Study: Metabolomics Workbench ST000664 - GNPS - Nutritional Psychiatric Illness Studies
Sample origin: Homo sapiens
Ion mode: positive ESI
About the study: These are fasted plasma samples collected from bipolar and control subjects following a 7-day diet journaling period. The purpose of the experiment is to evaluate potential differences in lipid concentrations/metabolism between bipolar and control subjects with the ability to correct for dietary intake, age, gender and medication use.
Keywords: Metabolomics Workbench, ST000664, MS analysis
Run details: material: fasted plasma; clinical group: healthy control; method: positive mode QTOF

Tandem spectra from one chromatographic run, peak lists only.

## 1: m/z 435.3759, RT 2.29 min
59.0638:27 81.0735:1 195.0287:3 195.0444:2 274.2142:1 279.2277:1 295.1842:1 295.1975:2 305.2465:1 314.9913:11 377.2047:11 377.2702:2 399.3369:3 400.3206:3 417.3070:4 417.3297:7 418.3355:2 435.3753:100

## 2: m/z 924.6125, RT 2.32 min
195.1228:50 217.0188:25 218.0185:5 315.1341:5 377.3251:74 394.3548:100 402.1398:1 411.0433:90 412.0365:13 412.0572:6 412.2712:7 531.2787:12 546.3490:7 546.3776:8 548.3087:10 668.2902:14 668.3887:12 730.3888:5 730.5604:2 864.4621:6 864.5513:10 924.6009:16

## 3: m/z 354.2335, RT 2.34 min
59.0532:8 87.0454:5 103.0747:15 103.0919:2 147.1235:2 148.8876:5 149.0435:2 163.1326:3 175.1329:17 221.1165:3 233.9740:1 234.0006:9 273.2591:1 295.1923:100 295.2186:12 296.1900:1 296.2095:4 312.9718:4 313.2083:25 337.2313:1

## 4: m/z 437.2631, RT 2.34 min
59.0627:11 59.0741:2 69.0746:2 149.0221:2 195.0377:3 256.9624:6 256.9767:3 265.2557:3 295.1933:38 313.2203:5 336.2277:2 339.2884:2 355.2116:6 355.2345:3 375.9979:2 377.1944:100 395.2025:12 395.2385:2 402.2766:2 419.3488:6 420.2934:3 437.2592:15

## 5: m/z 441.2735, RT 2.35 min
59.0630:91 59.0791:17 153.0040:13 280.2285:24 311.2564:19 339.2286:27 359.2168:21 364.2006:100 379.2176:21 381.1923:28 383.3044:21 383.3333:35 388.3455:28 405.3790:40 406.2398:22 406.2753:29 406.3336:22 423.3703:82 424.2202:67 424.3015:15 424.3670:22 441.2709:56

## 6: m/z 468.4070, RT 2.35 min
119.0849:3 121.0642:4 133.0899:4 135.1174:4 200.1736:4 263.2303:11 283.1794:31 293.2523:5 295.2115:5 307.2173:6 371.3274:5 391.3616:25 391.3830:5 397.3474:12 405.3748:54 415.3572:100 433.2117:3 433.3676:61 433.3958:7 451.3629:3 451.3715:15 451.3941:15

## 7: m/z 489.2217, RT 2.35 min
116.9681:2 146.8736:5 147.0251:2 148.8895:4 195.0371:7 232.9835:54 237.0850:6 250.9925:9 291.1884:3 294.9958:18 295.1453:2 295.1902:9 369.2200:3 373.3208:1 387.1186:1 429.1411:2 429.2785:2 489.2211:100

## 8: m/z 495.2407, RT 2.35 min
196.9460:2 197.1639:2 217.0164:37 238.9990:100 259.0608:3 301.0679:4 301.0834:10 301.2053:14 374.9929:5 377.2030:13 435.1378:6 435.1614:8 441.3940:4 453.2636:5 454.1895:5 477.3470:4 478.3898:4 495.2392:36

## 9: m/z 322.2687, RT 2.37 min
104.9907:70 161.8471:22 195.0351:24 206.2586:8 262.9709:37 262.9870:100 287.2366:19 305.2625:10

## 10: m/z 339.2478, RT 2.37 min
59.0657:1 98.9739:11 114.9593:4 158.9945:15 159.0307:2 195.0379:4 219.0123:3 219.0265:20 219.0565:3 236.9475:3 256.9581:5 256.9713:2 279.0250:2 339.2492:100

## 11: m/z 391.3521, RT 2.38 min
57.0734:2 59.0629:51 71.0851:1 116.9681:15 149.0244:65 167.0364:13 195.0380:24 196.0396:15 197.0425:16 207.1118:5 271.9345:3 279.1646:4 288.1714:4 331.0195:10 331.1477:5 350.1797:5 373.0685:9 373.1681:5 374.3235:3 391.3572:100

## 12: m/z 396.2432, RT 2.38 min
55.0563:2 57.0722:4 71.0856:4 101.0604:3 113.1357:5 133.0841:3 149.0235:74 201.0494:2 219.0638:2 232.9832:2 249.0785:11 261.1450:10 295.1946:100 313.2013:13 313.2250:5 355.2085:2 355.2286:9 373.2362:2 379.2074:19 379.2255:5 379.3072:5 379.3358:11

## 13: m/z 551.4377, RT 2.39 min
59.0642:9 119.0879:24 120.0912:16 133.0663:6 184.0713:12 185.0760:7 217.0158:8 236.1390:4 237.1708:7 238.1656:15 280.1270:6 295.1902:19 310.1395:9 310.1581:4 313.2020:7 357.1827:7 491.1904:5 491.3092:8 533.3607:3 534.2906:100 541.1447:8 551.4370:64

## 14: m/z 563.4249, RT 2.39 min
101.1100:1 104.1076:5 105.1122:2 283.1822:4 283.1982:4 339.2433:9 369.0296:1 369.2592:1 411.2086:1 417.1887:3 459.2035:1 459.2292:4 477.2404:3 503.1799:3 503.2638:2 503.2907:2 504.2558:22 507.2816:3 545.4350:6 563.4274:100

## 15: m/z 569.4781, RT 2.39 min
59.0637:15 184.0772:10 195.0338:26 237.0844:47 270.9045:8 299.2572:9 375.2993:17 466.2437:27 468.1633:33 498.4392:22 509.3112:91 511.1479:23 511.3640:91 511.3887:17 516.4648:11 524.3687:80 533.4324:17 533.4586:17 534.4556:67 551.4099:24 552.3846:12 569.4758:100

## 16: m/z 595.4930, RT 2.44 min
277.2198:7 279.2279:8 333.3092:6 375.3618:7 391.3578:29 401.1897:24 405.3701:12 417.3440:6 421.3698:14 435.3464:28 463.3749:15 467.3665:7 477.3959:6 541.4625:10 542.4659:5 559.4709:79 560.4647:19 560.4868:30 577.4821:100 578.4600:6 578.4904:13 595.4999:81

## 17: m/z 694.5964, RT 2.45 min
83.0872:2 100.1142:7 155.0067:4 184.0770:5 195.0391:2 218.0462:2 253.2589:2 279.2249:1 327.2817:4 577.4537:10 579.5320:100 634.4226:9 634.4409:32 677.4960:2 694.6027:45

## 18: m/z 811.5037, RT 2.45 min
487.2781:1 546.3467:2 616.1632:2 617.1743:17 617.2043:4 617.4696:100 618.0864:1 753.4863:1 793.5075:3 811.5032:14

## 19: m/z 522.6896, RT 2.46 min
60.0842:1 86.1079:1 100.0793:3 104.1059:3 124.9945:1 132.0798:2 184.0734:26 184.0998:2 185.0785:2 328.3235:100 504.3347:2 504.3590:11

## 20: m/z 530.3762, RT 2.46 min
86.1033:1 104.1088:9 161.0185:5 184.0747:10 195.0366:1 336.2355:3 341.3035:9 427.2838:9 471.3020:54 495.3892:2 524.3511:1 524.3802:2 530.3779:100

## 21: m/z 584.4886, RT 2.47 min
89.0613:13 104.1067:2 133.0861:26 177.1128:16 184.0745:5 185.0764:3 221.1373:4 265.1660:2 283.1746:4 327.2024:5 353.2141:1 371.2281:100 508.3613:3 525.3726:9 526.3763:62 549.4500:2 554.3327:3 567.4490:23

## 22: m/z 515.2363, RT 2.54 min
146.8735:2 148.8894:4 217.0203:1 232.9831:25 247.1636:1 250.9933:5 264.2384:1 265.1770:1 273.1846:1 282.2536:1 321.2186:4 395.1306:1 434.4107:2 452.4146:2 462.4004:3 480.4085:1 498.4222:2 515.2377:100

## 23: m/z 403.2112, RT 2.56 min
59.0604:2 177.0148:1 209.0756:1 217.0130:2 321.1999:6 321.2163:4 321.2315:2 339.2062:1 343.1971:15 385.3126:1 386.2398:1 403.2125:100

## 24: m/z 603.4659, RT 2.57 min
320.1900:1 321.2097:100 339.2207:12 483.1966:2 543.2145:1 543.2431:2 603.4601:80

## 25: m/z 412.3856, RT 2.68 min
55.0546:1 59.0624:44 70.0736:2 100.1126:10 131.0647:2 133.0823:2 148.8913:7 217.0169:46 218.0205:15 218.1767:5 227.1264:5 232.9868:27 293.0044:15 352.0460:20 353.2516:4 395.2423:3 395.2928:6 412.3889:100

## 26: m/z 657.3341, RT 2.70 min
337.0213:1 339.0325:1 393.0916:1 394.0927:2 395.0903:1 525.1747:3 527.1827:5 528.1856:5 581.2351:7 582.2473:4 583.2471:12 584.2480:35 637.3000:17 638.3063:14 639.3065:5 640.3123:100 654.3257:2 655.3209:1 657.3272:22

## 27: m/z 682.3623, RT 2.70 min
469.1111:1 525.1777:3 581.2422:10 581.2775:2 609.4142:1 637.3087:16 665.4720:1 679.4008:1 680.1979:3 682.3605:100

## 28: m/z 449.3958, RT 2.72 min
59.0629:42 116.9677:3 243.9956:5 304.3201:5 322.3047:28 396.3590:18 396.3827:22 403.3575:19 407.2645:9 413.2475:9 414.3407:25 414.3733:39 431.3469:10 432.3585:19 449.3905:100

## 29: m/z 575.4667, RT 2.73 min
155.1123:3 175.1501:2 195.0311:4 199.1607:2 215.1853:2 261.1471:2 315.2744:3 389.3408:8 403.3567:16 403.4002:2 405.3798:3 407.3286:3 441.3808:4 443.3518:4 461.3671:8 475.3665:5 515.3409:4 521.4333:4 539.4363:9 543.3926:8 557.4513:39 575.4597:100

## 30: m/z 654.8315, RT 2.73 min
337.0241:8 393.0869:8 394.0899:2 469.1169:4 470.1243:1 525.1804:20 526.1851:8 581.2425:64 582.2466:33 635.2674:1 637.3038:100 638.3088:82
